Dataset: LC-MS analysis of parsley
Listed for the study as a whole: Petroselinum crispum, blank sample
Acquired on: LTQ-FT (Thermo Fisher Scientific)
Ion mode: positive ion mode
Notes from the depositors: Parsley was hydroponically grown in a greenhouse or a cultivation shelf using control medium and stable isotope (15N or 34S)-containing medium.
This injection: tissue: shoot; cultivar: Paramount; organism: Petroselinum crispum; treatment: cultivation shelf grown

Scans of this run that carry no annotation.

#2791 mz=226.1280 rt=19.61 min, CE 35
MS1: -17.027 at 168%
strong (>30%): 208.2522 208.9497
medium (5-30%): 162.9888
weak (<5%): 180.0541 198.0936 209.9599

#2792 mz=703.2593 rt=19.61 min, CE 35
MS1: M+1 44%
strong (>30%): 432.1401 480.8209 511.1426 569.3502 605.1044 638.8331 684.8858
medium (5-30%): 363.2686 443.1965 557.0056 559.3929 685.7086

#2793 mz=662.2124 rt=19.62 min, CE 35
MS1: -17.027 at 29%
strong (>30%): 305.1591 478.9690
medium (5-30%): 269.0305 287.1310 322.7757 350.7213 414.9418 468.8284 496.9695 572.6811 591.2925 608.7438 626.7087
weak (<5%): 222.9617 228.9749 241.0891 267.3162 279.9709 303.0710 389.1888 432.7252 450.8635 488.0517 507.5424 516.0550 529.9755 643.7933 645.3830

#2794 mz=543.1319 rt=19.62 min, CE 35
strong (>30%): 381.1917
medium (5-30%): 276.9839 335.1697 363.1101 397.0475
weak (<5%): 202.8977 307.0490 336.9084 350.8909 366.7522 394.0919 395.2894 399.2830 409.1158 417.1759 452.9921 476.8715 481.2213 529.9017

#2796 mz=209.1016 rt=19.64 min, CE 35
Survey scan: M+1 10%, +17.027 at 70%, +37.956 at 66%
strong (>30%): 162.9628 191.0947
medium (5-30%): 145.0598 168.0452 181.0209 193.0569
weak (<5%): 99.0074 111.0751 112.8609 120.9460 123.0944 125.0341 133.0227 135.0683 136.0798 138.9072 149.0211 152.9829 165.0744 166.0436 173.1153 177.1756 192.2200 193.9970 199.9616

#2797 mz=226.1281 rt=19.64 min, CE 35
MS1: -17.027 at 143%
strong (>30%): 208.8774
medium (5-30%): 162.9029 208.2113
weak (<5%): 154.0849 180.0722 210.0950

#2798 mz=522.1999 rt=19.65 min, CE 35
strong (>30%): 182.1301 342.7579
medium (5-30%): 165.0374 313.9951 325.0616 504.8456
weak (<5%): 324.1174 336.1300 340.8359 341.9866 359.2145 372.6638 432.4288 443.9650 478.1277 486.9274 503.8063

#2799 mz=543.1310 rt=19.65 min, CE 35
strong (>30%): 381.1534
medium (5-30%): 396.9910
weak (<5%): 277.1407 289.2759 307.0332 334.9164 336.7142 362.9931 367.1532 399.3362 408.9943 476.9338 496.7892 525.0952

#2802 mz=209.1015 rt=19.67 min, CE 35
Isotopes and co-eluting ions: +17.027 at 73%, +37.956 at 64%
strong (>30%): 162.8728 191.0291
medium (5-30%): 135.0455 145.0194 167.0403 167.9636 177.0853 180.9573 193.0032
weak (<5%): 95.1022 120.9600 125.0383 138.8775 153.0220 165.1029 173.1394 186.0234 200.2503

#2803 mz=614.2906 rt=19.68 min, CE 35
strong (>30%): 326.8611 362.6691 567.9935 596.0370
medium (5-30%): 378.0331 406.2307 407.1423 438.3437 452.1434 468.0881 481.3711 494.1680 541.5877 554.2421 597.0561

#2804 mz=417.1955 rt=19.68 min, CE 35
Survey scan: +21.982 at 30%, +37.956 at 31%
strong (>30%): 399.1059
medium (5-30%): 135.0752 162.9678 228.2820 244.9099 254.1654 275.0930 287.2185 289.0344 291.3027 297.1231 312.9843 315.2969 326.1278 356.7871 371.1249 372.1611 374.3080 384.9796 389.1790 395.4850 407.9226
weak (<5%): 183.0787 212.0926 284.7028 307.0498 373.3256 393.8228

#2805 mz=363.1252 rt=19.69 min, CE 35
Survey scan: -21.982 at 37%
strong (>30%): 231.1810 281.3402 344.9783
medium (5-30%): 195.2319 203.1419 225.0060 236.2092 237.0485 247.0175 254.9680 258.3195 260.0949 273.2325 274.9771 288.1483 289.2881 291.1846 300.9032 303.1570 305.3042 315.1118 319.3517 326.8171 333.1578 335.3702
weak (<5%): 209.8170 232.2129 261.1856
